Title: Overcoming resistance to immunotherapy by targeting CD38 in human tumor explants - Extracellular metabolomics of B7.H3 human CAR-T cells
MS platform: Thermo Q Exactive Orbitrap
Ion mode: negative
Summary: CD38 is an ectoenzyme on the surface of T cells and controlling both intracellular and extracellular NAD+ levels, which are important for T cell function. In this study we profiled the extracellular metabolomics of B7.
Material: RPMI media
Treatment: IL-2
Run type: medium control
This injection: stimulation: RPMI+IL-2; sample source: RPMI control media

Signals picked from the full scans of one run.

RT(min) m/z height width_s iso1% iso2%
4.46 408.105 7.2e5 12 18 -
4.46 87.008 6.1e5 24 - -
4.46 389.058 4.6e5 54 - -
4.46 455.075 3.7e5 43 - -
4.46 307.140 3.0e5 49 - -
4.46 507.073 2.8e5 18 - -
4.46 726.198 2.5e5 15 - -
4.46 298.943 2.4e5 11 - -
4.47 230.132 5.9e5 49 - -
4.47 263.097 4.0e5 31 - -
4.49 73.029 2.5e6 6 - -
4.49 351.077 3.5e5 40 - -
4.53 211.024 6.9e5 14 - -
4.55 236.092 1.0e6 34 - -
4.55 228.138 4.6e5 30 - -
4.59 144.103 6.1e5 21 - -
4.59 219.050 3.4e5 31 - -
4.59 219.077 2.4e5 30 - -
4.61 149.994 3.2e5 153 - -
4.61 239.076 2.8e5 17 - -
4.63 115.070 1.1e6 14 11 -
4.63 145.014 1.1e6 21 - -
4.63 113.048 4.7e5 13 - -
4.63 128.054 2.5e5 51 - -
4.65 221.066 1.2e6 36 - -
4.65 177.040 5.7e5 36 - -
4.65 333.062 4.9e5 11 - -
4.65 240.051 2.5e5 25 - -
4.65 578.198 2.4e5 11 - -
4.67 89.024 1.5e6 34 - -
4.67 85.029 1.1e6 18 - -
4.67 210.040 8.2e5 18 - -
4.67 477.051 3.4e5 14 - -
4.67 155.002 3.1e5 15 - -
4.69 99.008 7.0e5 17 - -
4.69 499.138 6.1e5 18 - -
4.69 315.035 5.9e5 24 18 -
4.69 166.050 3.6e5 16 - -
4.69 126.031 2.8e5 25 - -
4.70 117.019 1.2e6 32 - -
4.70 103.999 3.7e5 100 - -
4.70 399.023 2.7e5 14 - -
4.70 269.030 2.5e5 25 - -
4.70 455.149 2.4e5 20 - -
4.72 628.182 6.5e5 18 - -
4.72 169.014 3.3e5 26 - -
4.72 174.056 2.8e5 21 - -
4.74 287.040 2.0e6 28 15 -
4.74 243.051 6.7e5 26 - -
4.74 165.040 5.6e5 22 - -
4.74 185.045 2.8e5 18 - -
4.74 440.140 2.5e5 24 - -
4.76 463.084 8.3e5 20 22 -
4.76 509.077 5.2e5 18 - -
4.76 169.061 4.7e5 38 - -
4.78 221.030 1.1e6 31 - -
4.78 147.029 6.8e5 21 - -
4.78 146.082 4.3e5 32 - -
4.78 574.142 3.4e5 16 - -
4.78 310.120 3.0e5 46 - -
4.78 135.971 2.9e5 101 - -
4.78 678.236 2.7e5 28 - -
4.78 105.019 2.4e5 20 - -
4.80 189.004 1.4e6 33 9 -
4.80 329.093 9.8e5 56 - -
4.80 197.076 6.2e5 37 - -
4.80 312.108 5.7e5 9 - -
4.80 305.096 4.9e5 48 - -
4.80 261.106 4.4e5 23 - -
4.80 542.115 3.9e5 36 - -
4.80 312.094 3.7e5 31 - -
4.80 161.009 3.6e5 21 - -
4.80 201.040 3.4e5 63 - -
4.80 526.221 3.2e5 26 - -
4.80 235.072 2.9e5 20 - -
4.80 214.087 2.8e5 13 - -
4.80 232.097 2.4e5 16 - -
4.82 137.072 2.3e6 22 - -
4.82 307.093 1.4e6 55 - -
4.82 307.097 1.1e6 48 - -
4.82 322.077 8.1e5 39 - -
4.82 258.076 6.9e5 15 24 -
4.82 115.003 5.1e5 26 - -
4.82 157.087 4.8e5 39 - -
4.82 305.068 4.2e5 11 - -
4.82 158.061 3.6e5 29 - -
4.82 261.041 3.3e5 10 - -
4.82 175.047 2.7e5 20 - -
4.82 307.254 2.4e5 38 - -
4.82 273.072 2.4e5 21 - -
4.84 307.130 1.3e6 54 17 -
4.84 570.212 1.3e6 37 30 -
4.84 573.139 1.2e6 34 - -
4.84 546.153 1.0e6 16 - -
4.84 166.075 7.6e5 16 - -
4.84 164.062 6.4e5 14 - -
4.84 83.014 6.0e5 16 - -
4.84 393.112 5.8e5 21 - -
4.84 307.088 5.8e5 51 - -
4.84 454.065 5.6e5 18 - -
4.84 150.056 4.7e5 29 - -
4.84 78.137 3.5e5 21 - -
4.84 452.028 3.2e5 33 - -
4.84 465.099 3.1e5 9 - -
4.84 231.077 3.0e5 16 - -
4.84 220.107 2.5e5 38 - -
4.84 168.030 2.5e5 26 - -
4.86 164.064 1.6e6 9 - -
4.86 176.071 1.2e6 59 - -
4.86 71.014 8.3e5 16 - -
4.86 725.195 5.0e5 49 - -
4.86 84.009 4.5e5 174 - -
4.86 164.127 3.9e5 11 - -
4.86 119.035 3.7e5 30 - -
4.86 190.018 3.4e5 30 - -
4.86 153.019 3.0e5 33 - -
4.86 520.122 2.9e5 17 - -
4.86 176.028 2.4e5 26 - -
4.88 541.112 1.4e6 37 - -
4.88 615.232 1.3e6 23 32 -
4.88 162.056 5.6e5 45 - -
4.88 247.062 5.4e5 9 - -
4.88 277.056 4.3e5 36 - -
4.88 244.099 4.2e5 16 - -
4.88 192.048 3.8e5 39 - -
4.88 281.098 3.2e5 24 - -
4.88 215.019 2.8e5 14 - -
4.88 126.056 2.7e5 10 - -
4.88 309.078 2.5e5 16 - -
4.90 595.171 2.4e6 13 27 5
4.90 165.068 8.8e5 16 - -
4.90 408.141 7.0e5 11 23 -
4.90 258.007 6.0e5 18 - -
4.90 171.029 5.4e5 33 - -
4.90 265.043 4.7e5 16 - -
4.90 253.074 4.4e5 32 - -
4.90 414.097 3.7e5 10 - -
4.90 547.156 2.4e5 20 - -
4.90 274.012 2.4e5 17 - -
4.91 106.041 2.4e6 5 - -
4.91 173.095 1.7e6 17 - -
4.91 107.036 1.5e6 5 - -
4.91 323.106 1.2e6 37 - -
4.91 265.074 1.0e6 23 14 -
4.91 232.924 9.8e5 9 - -
4.91 204.064 9.8e5 15 - -
4.91 192.066 9.7e5 28 - -
4.91 145.051 9.4e5 5 - -
4.91 148.048 9.3e5 15 - -
4.91 121.052 9.3e5 9 - -
4.91 132.056 9.1e5 10 - -
4.91 163.062 7.9e5 5 - -
4.91 156.075 7.2e5 17 - -
4.91 171.067 6.8e5 8 - -
4.91 175.062 5.6e5 5 - -
4.91 244.083 5.1e5 36 - -
4.91 239.140 5.1e5 86 - -
4.91 148.051 5.0e5 10 - -
4.91 323.139 4.8e5 18 - -
4.91 136.051 4.6e5 6 - -
4.91 306.057 4.2e5 10 - -
4.91 120.056 3.9e5 6 - -
4.91 76.779 3.7e5 53 - -
4.91 218.054 3.5e5 28 - -
4.91 351.132 3.4e5 13 - -
4.91 479.159 3.2e5 10 - -
4.91 133.051 3.2e5 9 - -
4.91 172.062 3.1e5 10 - -
4.91 218.118 2.9e5 20 - -
4.91 78.136 2.8e5 21 - -
4.91 385.070 2.6e5 11 - -
4.91 118.066 2.6e5 24 - -
4.93 266.118 1.1e6 17 20 -
4.93 233.092 6.0e5 52 - -
4.93 144.030 5.9e5 94 - -
4.93 659.222 5.2e5 41 - -
4.93 353.097 3.7e5 45 - -
4.93 271.045 2.4e5 22 - -
4.95 451.026 1.1e6 26 - -
4.95 519.129 7.4e5 18 - -
4.95 706.214 5.7e5 22 - -
4.95 208.061 4.1e5 31 - -
4.95 551.180 2.6e5 14 - -
4.97 644.250 7.3e5 29 - -
4.97 410.087 5.9e5 16 21 -
4.97 199.024 4.1e5 114 - -
4.97 228.137 2.9e5 14 - -
4.99 324.110 2.8e5 25 - -
5.01 258.061 1.7e6 30 12 -
5.01 197.009 6.9e5 24 - -
5.01 187.108 4.5e5 49 - -
5.03 106.041 2.0e6 5 - -
5.03 232.924 1.6e6 8 - -
5.03 245.077 1.5e6 17 11 -
5.03 435.133 1.4e6 5 - -
5.03 132.056 1.1e6 5 - -
5.03 121.052 9.4e5 5 - -
5.03 171.067 8.0e5 5 - -
5.03 145.052 7.9e5 5 - -
5.03 163.062 7.0e5 8 - -
